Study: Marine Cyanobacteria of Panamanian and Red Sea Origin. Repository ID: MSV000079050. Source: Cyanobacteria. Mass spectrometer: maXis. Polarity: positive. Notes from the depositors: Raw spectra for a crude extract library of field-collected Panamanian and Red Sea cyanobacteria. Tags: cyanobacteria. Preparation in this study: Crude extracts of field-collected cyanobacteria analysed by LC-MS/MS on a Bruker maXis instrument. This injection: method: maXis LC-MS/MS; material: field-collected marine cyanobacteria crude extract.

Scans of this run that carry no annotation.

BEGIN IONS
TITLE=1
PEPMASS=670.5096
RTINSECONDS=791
139.087 6
177.086 4
282.283 3
283.262 4
311.299 3
316.117 5
334.129 9
335.132 5
337.231 5
354.169 3
356.160 4
428.238 7
429.246 3
446.258 17
447.258 6
497.398 3
558.379 44
559.385 17
560.398 6
666.699 3
667.427 3
667.490 6
667.592 4
667.670 3
668.494 5
668.657 4
668.711 3
670.505 100
END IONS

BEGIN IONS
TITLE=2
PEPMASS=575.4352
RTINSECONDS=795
122.099 1
351.180 6
352.180 1
463.306 16
464.311 4
465.315 1
573.401 1
575.432 100
END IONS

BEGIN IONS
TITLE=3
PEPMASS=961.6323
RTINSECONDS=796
115.906 9
285.115 16
286.182 11
303.121 18
321.134 22
342.172 12
349.127 54
350.136 11
367.140 11
373.395 8
388.176 11
406.190 13
407.184 10
549.384 8
701.385 8
729.451 9
786.518 8
789.477 10
838.615 9
842.568 10
898.648 8
899.642 10
901.600 11
902.616 10
957.645 15
958.657 73
959.669 70
961.622 100
END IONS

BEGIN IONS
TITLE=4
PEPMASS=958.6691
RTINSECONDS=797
75.002 17
122.099 16
287.126 18
293.110 16
331.121 45
332.192 13
349.128 65
350.138 16
367.145 21
370.169 18
376.169 17
388.184 17
400.249 17
405.191 28
406.187 34
423.196 15
535.318 14
789.465 15
838.632 19
846.522 17
898.620 22
899.634 19
901.596 32
902.624 17
954.665 15
955.672 16
956.530 30
956.647 100
END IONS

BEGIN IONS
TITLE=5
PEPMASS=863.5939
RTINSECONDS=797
146.116 15
217.102 18
221.113 16
225.136 19
247.105 19
265.106 24
293.103 22
305.105 22
309.090 17
311.114 37
312.117 18
351.102 34
361.161 20
371.148 15
591.258 33
689.423 15
743.527 16
746.467 16
751.453 17
801.539 25
801.580 18
802.553 21
803.557 36
804.570 21
860.669 18
861.483 16
861.570 100
861.728 17
END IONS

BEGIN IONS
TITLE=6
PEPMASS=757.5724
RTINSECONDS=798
111.045 61
247.142 37
274.149 72
302.140 38
320.152 57
321.152 61
355.069 69
403.250 59
431.248 75
432.251 38
437.221 67
445.124 70
515.381 44
544.390 45
645.440 57
649.385 71
753.687 76
754.734 61
754.796 100
755.102 40
755.549 62
END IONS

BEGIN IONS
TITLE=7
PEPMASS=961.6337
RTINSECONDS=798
240.095 6
285.112 13
303.122 21
305.136 7
331.116 14
332.118 7
343.177 6
349.129 40
350.128 11
367.138 14
369.144 6
377.192 7
388.171 7
405.195 8
406.182 11
407.192 7
423.202 7
424.203 6
841.586 7
898.641 13
899.631 9
901.587 18
902.604 16
903.615 9
957.641 14
958.655 74
959.662 80
961.620 100
END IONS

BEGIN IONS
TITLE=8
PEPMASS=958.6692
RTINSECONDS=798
174.125 6
286.117 7
303.123 16
305.164 7
321.129 10
324.155 6
331.119 16
342.161 6
344.182 6
349.129 31
360.179 8
367.142 13
368.150 9
370.166 6
404.179 7
406.182 13
423.199 10
532.370 6
786.514 10
846.528 13
897.624 7
898.627 14
898.725 10
901.599 23
902.596 7
955.620 6
956.642 24
958.658 100
END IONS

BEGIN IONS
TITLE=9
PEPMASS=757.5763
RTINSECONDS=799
167.104 5
225.041 8
302.139 5
321.143 4
360.173 4
371.087 4
379.252 3
414.249 4
431.254 4
432.238 8
447.102 3
489.317 6
500.362 4
515.390 9
516.382 13
533.309 4
543.369 4
544.363 10
561.382 5
627.427 3
645.439 18
646.449 4
754.529 8
754.614 3
755.567 7
755.663 7
755.753 5
757.566 100
END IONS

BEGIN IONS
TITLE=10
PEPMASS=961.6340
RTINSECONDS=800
239.109 4
259.135 5
285.115 6
303.125 13
305.171 5
313.103 4
321.129 4
331.119 15
344.200 5
349.130 33
350.134 11
360.181 5
367.143 15
388.172 5
389.175 4
406.187 8
424.202 4
786.514 6
789.476 7
898.647 7
899.644 9
901.597 9
902.602 8
957.647 7
958.512 4
958.667 58
959.666 47
961.630 100
END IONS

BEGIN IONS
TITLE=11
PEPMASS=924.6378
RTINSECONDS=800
246.147 7
299.154 5
363.260 7
389.190 7
540.237 7
559.311 7
573.435 6
579.395 7
643.280 7
679.517 5
870.611 7
892.594 8
893.627 14
920.589 5
921.496 5
921.597 9
921.743 4
922.022 11
922.531 7
922.814 5
924.634 100
END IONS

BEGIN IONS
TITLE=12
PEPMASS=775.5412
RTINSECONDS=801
212.147 4
219.063 3
243.182 4
265.066 5
267.093 7
268.093 4
285.104 3
315.195 4
551.284 5
605.398 3
661.480 2
663.410 12
664.404 3
665.415 4
705.517 3
717.546 4
771.764 5
772.480 4
772.536 4
772.588 2
772.765 8
773.415 4
773.551 6
773.599 8
773.761 5
775.535 100
END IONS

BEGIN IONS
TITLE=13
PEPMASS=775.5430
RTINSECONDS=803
119.084 4
122.094 4
146.120 4
147.115 4
173.161 3
193.088 4
221.082 3
239.093 4
265.081 3
267.087 14
268.093 3
283.265 3
285.101 4
533.271 5
589.346 3
663.410 13
664.410 7
665.428 5
715.523 4
717.528 4
718.528 3
719.473 4
771.536 3
771.764 4
772.614 4
772.767 6
773.608 5
775.538 100
END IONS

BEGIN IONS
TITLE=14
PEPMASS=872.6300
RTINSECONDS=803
147.127 5
172.879 5
231.095 6
259.101 11
274.142 7
298.184 5
305.102 11
323.114 27
353.200 6
379.190 6
509.310 6
591.280 6
592.248 9
593.267 6
637.839 5
647.385 9
700.475 6
704.448 6
760.478 6
811.596 5
812.595 7
815.571 10
816.579 6
857.578 6
869.562 11
870.601 27
870.804 6
872.621 100
END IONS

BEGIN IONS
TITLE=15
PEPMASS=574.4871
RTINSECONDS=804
105.068 6
141.094 6
274.093 7
535.275 9
544.732 6
571.422 12
572.437 6
572.528 4
574.483 100
END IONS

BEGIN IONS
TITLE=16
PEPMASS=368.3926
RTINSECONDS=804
129.080 6
250.049 7
368.390 100
END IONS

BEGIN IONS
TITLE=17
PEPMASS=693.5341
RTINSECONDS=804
220.144 6
285.096 5
324.292 4
355.231 4
388.146 5
411.271 13
412.268 6
413.241 5
584.513 4
689.519 5
690.461 4
690.523 7
690.675 4
691.459 17
691.714 4
693.530 100
END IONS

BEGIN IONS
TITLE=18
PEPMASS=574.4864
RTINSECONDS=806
305.096 4
351.179 10
352.183 4
463.305 5
535.262 6
571.371 4
571.422 4
572.417 10
572.463 5
574.478 100
END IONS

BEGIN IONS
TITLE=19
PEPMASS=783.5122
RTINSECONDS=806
146.116 35
151.136 39
339.216 31
403.245 53
461.343 35
579.773 46
722.522 46
779.560 43
779.643 50
779.820 52
780.526 100
781.514 83
781.553 62
781.659 43
781.764 48
END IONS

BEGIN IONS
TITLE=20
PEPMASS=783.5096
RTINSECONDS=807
105.071 3
119.084 5
121.100 6
146.115 4
147.113 3
187.034 4
214.049 4
221.114 4
261.209 4
264.272 4
282.108 4
315.196 3
403.244 7
404.253 5
502.418 5
601.364 2
605.408 4
669.532 4
779.518 7
780.501 4
780.548 5
780.676 3
780.738 2
781.441 3
781.628 3
781.670 5
783.503 100
END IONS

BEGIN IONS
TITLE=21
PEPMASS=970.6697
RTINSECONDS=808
123.084 5
215.095 5
305.105 6
326.175 5
333.099 6
336.156 5
351.107 14
354.171 6
372.182 5
373.187 5
382.165 5
400.176 12
400.239 5
418.189 24
419.195 7
474.239 6
531.315 5
738.507 4
799.551 3
850.615 5
858.532 6
861.574 3
910.646 12
911.655 9
912.658 5
913.677 7
914.675 7
970.666 100
END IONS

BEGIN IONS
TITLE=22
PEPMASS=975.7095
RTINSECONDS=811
277.111 6
306.121 8
323.124 6
333.098 10
351.109 10
352.112 11
373.187 16
400.177 11
418.175 19
419.194 6
689.406 8
800.512 7
801.569 11
802.522 8
859.543 6
860.531 6
911.653 7
913.644 11
913.683 19
914.681 8
970.657 7
971.559 9
971.664 89
971.748 8
971.889 7
972.663 49
973.477 8
973.693 100
END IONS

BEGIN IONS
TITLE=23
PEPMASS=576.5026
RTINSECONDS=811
105.068 5
138.131 5
140.031 11
311.282 3
413.355 3
447.241 3
535.289 8
556.442 4
561.508 3
573.396 11
574.415 7
576.497 100
END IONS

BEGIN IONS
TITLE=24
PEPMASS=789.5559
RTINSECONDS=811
146.115 8
251.087 6
277.133 5
279.089 10
393.207 5
505.281 6
547.291 5
548.396 6
565.297 9
576.379 5
589.453 5
617.404 9
655.442 5
677.427 14
678.447 7
680.478 7
730.525 5
785.500 6
785.551 5
785.775 6
786.512 5
786.591 15
786.762 5
787.055 5
787.504 5
787.583 12
787.765 10
789.550 100
END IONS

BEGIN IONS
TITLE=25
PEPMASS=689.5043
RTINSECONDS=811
122.100 6
189.132 8
195.066 10
353.126 10
409.186 6
423.333 6
465.246 12
523.250 5
577.372 20
578.370 9
579.383 5
624.341 5
685.357 6
685.557 5
686.363 7
686.537 7
686.579 9
687.136 7
687.518 51
689.496 100
END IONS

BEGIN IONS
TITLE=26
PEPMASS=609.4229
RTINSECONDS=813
139.092 2
146.116 2
284.997 2
369.208 2
441.222 2
441.289 2
442.221 3
519.975 2
544.275 3
606.418 3
607.235 2
607.306 3
607.412 3
607.464 2
609.415 100
END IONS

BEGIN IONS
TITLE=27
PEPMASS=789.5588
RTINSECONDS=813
199.148 15
205.086 21
207.139 14
225.110 15
235.096 30
279.086 46
281.099 15
298.094 14
305.168 16
353.122 14
354.165 16
362.245 18
453.161 17
505.274 19
548.400 20
674.457 26
675.456 17
677.425 66
678.445 21
729.521 48
730.536 28
785.513 14
785.579 17
786.058 17
786.583 75
786.792 19
787.582 100
787.680 21
END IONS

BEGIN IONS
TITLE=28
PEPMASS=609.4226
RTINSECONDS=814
146.121 2
184.136 2
268.175 2
369.190 2
441.220 3
479.274 3
490.596 1
537.291 2
548.436 2
606.433 4
606.586 2
607.493 1
609.416 100
END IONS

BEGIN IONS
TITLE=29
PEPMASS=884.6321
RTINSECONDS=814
118.118 12
122.096 9
193.122 13
302.174 9
319.164 9
328.152 9
364.171 8
374.159 18
375.163 10
379.102 11
531.238 11
532.241 8
549.255 10
550.267 11
591.254 22
592.261 9
608.262 24
609.268 50
610.278 21
770.725 9
772.489 11
824.591 16
825.590 9
881.573 9
881.629 24
881.679 11
882.834 8
884.624 100
END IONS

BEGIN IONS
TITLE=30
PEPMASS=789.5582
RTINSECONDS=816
161.094 2
189.089 2
207.101 3
208.104 1
217.085 3
233.080 3
235.097 7
251.092 2
261.074 3
279.087 32
280.088 4
297.097 9
298.097 2
353.159 3
505.274 5
565.300 4
617.398 10
618.406 4
674.459 3
677.422 12
678.425 5
679.430 2
729.526 14
730.531 5
731.535 2
786.582 8
787.586 7
789.547 100
END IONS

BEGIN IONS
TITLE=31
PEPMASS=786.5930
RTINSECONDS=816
189.090 15
205.083 9
207.101 31
217.085 13
233.079 9
235.096 25
236.098 10
249.108 9
251.093 21
261.073 18
279.086 100
280.090 15
297.095 43
298.101 7
305.174 10
353.161 8
505.276 13
565.301 8
617.402 36
618.406 17
673.468 8
674.456 22
677.423 33
678.423 12
729.524 68
730.532 38
784.568 15
786.584 94
END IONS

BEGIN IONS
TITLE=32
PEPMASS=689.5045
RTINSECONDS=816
122.102 5
137.062 8
169.048 10
241.069 5
242.069 4
444.359 6
449.249 8
465.245 8
467.261 10
469.283 5
511.482 5
546.516 5
577.370 29
578.365 8
579.387 50
580.384 15
635.427 5
657.076 7
685.513 10
685.639 4
686.477 8
686.598 6
686.642 6
687.367 14
687.473 16
687.524 16
687.639 6
689.497 100
END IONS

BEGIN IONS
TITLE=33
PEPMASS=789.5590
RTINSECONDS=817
189.091 6
205.085 5
207.102 19
217.085 16
233.080 9
235.097 19
251.090 14
261.076 15
279.086 100
280.090 17
297.096 25
298.099 8
353.156 6
505.276 15
506.277 5
565.296 5
617.401 51
618.403 14
673.459 5
674.461 8
677.419 34
678.423 14
679.425 5
729.524 47
730.526 27
731.531 6
786.579 28
787.588 18
END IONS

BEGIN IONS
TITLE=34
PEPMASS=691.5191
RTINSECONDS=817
146.114 22
177.161 11
322.219 13
326.167 12
353.118 14
465.245 21
466.238 9
467.264 42
468.253 11
484.287 11
577.368 30
578.386 14
579.381 100
580.379 40
581.390 15
636.451 8
658.758 12
688.685 7
689.496 93
END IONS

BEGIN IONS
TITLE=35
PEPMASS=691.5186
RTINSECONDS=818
125.131 3
146.116 4
149.132 2
207.101 2
241.098 3
245.107 3
303.022 3
335.108 3
353.130 3
390.356 3
409.181 3
465.245 10
466.243 3
466.279 2
467.262 7
505.317 3
532.424 2
555.379 3
577.372 14
578.381 6
579.387 26
580.384 7
581.383 6
585.527 3
613.972 3
689.496 37
689.681 4
691.512 100
END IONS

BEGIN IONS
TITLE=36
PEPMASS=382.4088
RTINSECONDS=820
116.108 5
131.082 6
380.381 6
382.407 100
END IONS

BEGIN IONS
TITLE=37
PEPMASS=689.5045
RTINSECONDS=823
122.095 4
169.049 5
177.170 4
223.056 4
229.084 3
261.179 4
335.116 5
353.117 5
404.254 3
447.225 4
465.246 24
466.253 6
467.262 4
468.262 3
503.289 3
533.381 5
575.441 4
577.372 41
578.371 15
579.385 22
580.391 12
582.418 3
686.357 3
686.598 4
686.635 5
687.468 5
687.522 9
689.498 100
END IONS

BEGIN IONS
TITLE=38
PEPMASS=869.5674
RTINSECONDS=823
260.101 8
332.155 9
430.293 10
519.367 11
520.262 9
531.252 8
533.256 42
534.256 16
535.258 12
561.239 8
592.268 35
593.275 87
594.275 27
595.276 14
703.499 7
768.582 5
865.485 6
866.562 8
866.610 8
867.560 19
867.643 20
869.556 100
END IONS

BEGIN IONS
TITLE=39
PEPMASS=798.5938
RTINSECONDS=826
136.123 7
295.074 6
521.320 9
556.320 5
557.366 4
574.350 6
682.384 6
686.468 12
687.448 14
794.480 5
794.532 7
795.283 4
795.594 14
795.702 4
795.761 12
795.833 7
796.467 6
796.520 5
796.649 8
796.765 27
798.586 100
END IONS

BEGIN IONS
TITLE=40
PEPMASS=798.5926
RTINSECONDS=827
146.115 8
184.125 5
209.133 10
433.213 4
529.352 4
574.340 8
576.354 4
686.463 22
687.455 6
743.537 4
794.553 6
794.732 7
795.591 6
795.669 6
795.747 8
796.484 4
796.590 7
796.640 6
796.697 10
796.762 8
796.813 11
798.589 100
END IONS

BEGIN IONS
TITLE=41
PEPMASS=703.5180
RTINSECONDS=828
152.079 6
237.152 7
306.298 6
367.137 7
425.344 7
461.250 4
479.258 11
480.266 4
591.388 20
592.397 9
593.384 5
645.513 5
699.592 5
699.941 5
700.378 5
700.539 7
700.595 4
701.432 6
701.496 9
701.524 7
701.607 8
701.676 4
703.511 100
END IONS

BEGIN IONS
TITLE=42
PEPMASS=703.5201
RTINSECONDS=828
146.116 3
170.045 2
171.115 2
349.120 3
367.136 4
461.246 2
462.244 2
479.263 12
480.264 4
536.329 2
591.387 38
592.388 13
593.386 3
689.446 2
689.533 2
699.991 2
700.556 2
701.478 2
701.573 2
701.663 2
703.511 100
END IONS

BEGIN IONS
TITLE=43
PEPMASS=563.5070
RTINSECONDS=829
185.135 4
282.279 3
560.381 5
560.506 9
561.392 12
561.513 4
563.499 100
END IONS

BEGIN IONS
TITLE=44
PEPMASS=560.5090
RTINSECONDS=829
209.101 97
557.427 62
558.463 100
END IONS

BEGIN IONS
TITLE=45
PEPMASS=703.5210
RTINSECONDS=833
367.139 2
461.253 1
479.263 11
480.265 4
517.322 1
535.326 1
591.388 28
592.392 11
593.393 2
703.514 100
END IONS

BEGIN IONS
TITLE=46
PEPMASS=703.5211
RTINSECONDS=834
139.087 1
286.144 3
304.152 2
322.167 2
367.137 2
461.254 2
462.286 1
479.266 9
480.270 3
591.391 30
592.393 11
593.399 2
701.538 1
703.516 100
END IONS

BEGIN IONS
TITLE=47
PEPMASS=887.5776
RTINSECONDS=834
374.157 6
477.217 6
522.271 6
531.245 14
532.239 9
548.245 17
549.249 22
550.253 25
559.236 9
577.219 12
591.265 32
592.261 17
593.238 12
608.264 38
609.273 72
610.273 36
611.284 12
884.631 15
885.540 8
885.627 12
885.851 8
887.568 100
END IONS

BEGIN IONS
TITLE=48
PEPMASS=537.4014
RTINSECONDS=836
208.208 8
236.234 4
252.271 7
264.270 64
265.272 16
282.278 9
502.500 4
520.511 42
521.515 12
537.396 100
END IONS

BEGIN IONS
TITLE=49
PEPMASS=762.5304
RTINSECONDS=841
100.074 12
101.073 6
102.129 5
383.145 4
439.208 15
495.269 66
496.271 32
497.273 10
551.326 38
552.328 11
553.331 11
607.391 18
608.395 15
663.453 100
664.458 57
665.458 16
725.372 9
726.378 9
760.756 5
END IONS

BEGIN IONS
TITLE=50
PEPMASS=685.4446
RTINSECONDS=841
384.144 42
495.270 36
496.267 44
497.273 38
664.459 52
665.457 100
683.536 36
683.746 37
END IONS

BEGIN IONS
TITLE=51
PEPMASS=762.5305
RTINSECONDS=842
100.076 16
101.076 5
102.127 10
383.137 13
439.202 12
439.260 4
440.215 7
441.215 7
495.268 65
496.271 19
551.326 47
552.330 12
553.331 5
607.389 23
608.390 9
662.384 6
663.452 100
664.005 4
664.461 54
665.456 23
725.376 29
726.374 8
760.460 7
760.565 4
760.785 5
762.532 11
END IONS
